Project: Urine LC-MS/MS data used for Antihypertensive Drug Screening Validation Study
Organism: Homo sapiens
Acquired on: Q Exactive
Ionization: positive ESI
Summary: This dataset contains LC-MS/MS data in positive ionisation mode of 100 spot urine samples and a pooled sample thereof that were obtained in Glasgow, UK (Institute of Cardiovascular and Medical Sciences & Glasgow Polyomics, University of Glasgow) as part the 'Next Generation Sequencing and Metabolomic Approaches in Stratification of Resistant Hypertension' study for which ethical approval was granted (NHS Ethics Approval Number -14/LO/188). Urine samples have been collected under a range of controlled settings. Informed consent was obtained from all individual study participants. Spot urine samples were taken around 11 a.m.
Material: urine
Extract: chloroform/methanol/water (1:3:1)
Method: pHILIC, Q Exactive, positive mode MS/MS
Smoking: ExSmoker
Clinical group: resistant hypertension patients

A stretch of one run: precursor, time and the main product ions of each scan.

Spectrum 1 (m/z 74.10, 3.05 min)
weak: m/z 59.074	54.884	65.245	56.483
strong: m/z 74.097	57.045

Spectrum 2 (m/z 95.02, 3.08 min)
weak: m/z 68.050	67.029	89.037	67.036
strong: m/z 53.998	54.034

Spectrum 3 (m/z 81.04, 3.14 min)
weak: m/z 64.066
strong: m/z 54.034	53.998

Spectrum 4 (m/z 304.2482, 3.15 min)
weak: m/z 53.002	91.054	71.049	83.085
medium: m/z 199.169	55.054
strong: m/z 111.117	69.070

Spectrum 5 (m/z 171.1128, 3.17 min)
weak: m/z 84.081	154.087	69.070	83.085	126.092	114.091	112.076	67.054	153.103	56.050	66.088
medium: m/z 72.045	89.071	57.057	55.054	108.081
strong: m/z 125.108	171.114

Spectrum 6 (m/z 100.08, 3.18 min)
medium: m/z 58.029
strong: m/z 83.085	55.054

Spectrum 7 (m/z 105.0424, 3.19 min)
strong: m/z 98.984	67.038	55.016	57.940

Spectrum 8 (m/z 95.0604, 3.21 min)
weak: m/z 68.049	88.882
medium: m/z 95.060
strong: m/z 53.998	54.034

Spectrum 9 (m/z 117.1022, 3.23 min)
medium: m/z 117.103
strong: m/z 74.097	100.076	72.044

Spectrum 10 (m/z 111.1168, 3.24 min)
weak: m/z 53.002	83.061
medium: m/z 55.054
strong: m/z 69.070

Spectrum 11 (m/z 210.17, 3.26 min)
weak: m/z 150.065	193.143	152.006	149.080	57.034	53.002
medium: m/z 117.090	128.953	168.076
strong: m/z 59.050

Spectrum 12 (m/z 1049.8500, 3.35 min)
weak: m/z 161.027	105.001	73.028	145.021	117.017	146.015	90.009	162.030	163.022	739.950	662.791	332.214	583.967
medium: m/z 89.005	144.020	115.021	91.002	330.218	329.214	331.216
strong: m/z 143.016	145.011

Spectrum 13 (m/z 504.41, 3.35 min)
weak: m/z 329.214	238.882	105.001	161.027	458.686	286.276	102.040	61.031	78.057
medium: m/z 115.022
strong: m/z 143.016	55.018	89.006

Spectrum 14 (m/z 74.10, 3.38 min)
weak: m/z 71.441	71.543	71.136	55.635	53.583
strong: m/z 74.097	57.045

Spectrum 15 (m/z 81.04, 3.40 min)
strong: m/z 54.034	53.998

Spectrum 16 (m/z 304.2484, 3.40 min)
weak: m/z 53.002	91.054	83.085	71.049
medium: m/z 199.168	55.054
strong: m/z 111.117	69.070

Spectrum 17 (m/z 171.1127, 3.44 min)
weak: m/z 57.057	108.080	83.085	154.087	84.081	74.951	53.002
medium: m/z 89.071	55.054
strong: m/z 125.108	171.113	72.044

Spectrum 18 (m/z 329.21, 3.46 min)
weak: m/z 116.995	64.927	282.807	305.825	100.045	144.953	58.989
medium: m/z 191.878	115.021
strong: m/z 55.018	98.984	143.016	89.005

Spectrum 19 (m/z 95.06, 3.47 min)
weak: m/z 67.029	56.007
medium: m/z 95.060
strong: m/z 53.998	54.034

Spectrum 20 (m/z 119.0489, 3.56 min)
weak: m/z 73.892	96.886
strong: m/z 91.054	119.049	65.039

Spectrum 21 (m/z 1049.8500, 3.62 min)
weak: m/z 91.002	331.211	161.027	73.028	559.067	818.357	885.733	1035.411	90.009	146.015	117.016	105.001	90.912	106.996	884.509
medium: m/z 115.021	144.019	329.214	330.219
strong: m/z 143.016	89.006	145.011

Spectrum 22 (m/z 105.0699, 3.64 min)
weak: m/z 95.049	81.034
medium: m/z 103.055	53.039
strong: m/z 105.070	79.055

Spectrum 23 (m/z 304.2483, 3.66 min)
weak: m/z 53.002	83.085	71.049	57.070	67.054
medium: m/z 199.169	55.054
strong: m/z 111.117	69.070

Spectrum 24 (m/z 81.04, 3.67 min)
weak: m/z 76.893
strong: m/z 54.034	53.998

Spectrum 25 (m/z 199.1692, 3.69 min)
weak: m/z 53.002	57.070	83.085	97.029	83.049	71.049	194.955	67.054
medium: m/z 158.155	55.054
strong: m/z 69.070	111.116

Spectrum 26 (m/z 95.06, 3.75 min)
weak: m/z 67.054	65.039
medium: m/z 95.060
strong: m/z 53.998	54.034

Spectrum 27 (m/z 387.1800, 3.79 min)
weak: m/z 53.039	103.055	69.034	95.049	65.039	81.034	85.029	147.065	51.023	129.054	111.044	83.049	77.039	57.034	113.060
medium: m/z 119.050	91.054	79.054	121.065	93.070
strong: m/z 105.070

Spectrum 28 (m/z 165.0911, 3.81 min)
weak: m/z 79.055	132.057	137.096	95.086	67.054	137.107	153.822	103.055	79.969
medium: m/z 124.087	117.070	66.034	83.061	129.070
strong: m/z 147.080	123.080	165.090	91.054	107.061	105.070	119.086	148.087

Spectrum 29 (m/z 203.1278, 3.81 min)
weak: m/z 129.054	83.049	150.076	73.028	105.070	200.025	57.070	57.034	159.044	51.906
medium: m/z 59.050	87.044	185.117
strong: m/z 111.044	101.060

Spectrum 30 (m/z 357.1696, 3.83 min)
weak: m/z 109.065	67.055	105.070	83.050	93.070	101.060	237.113	137.060	55.055
medium: m/z 65.039
strong: m/z 119.049	91.055
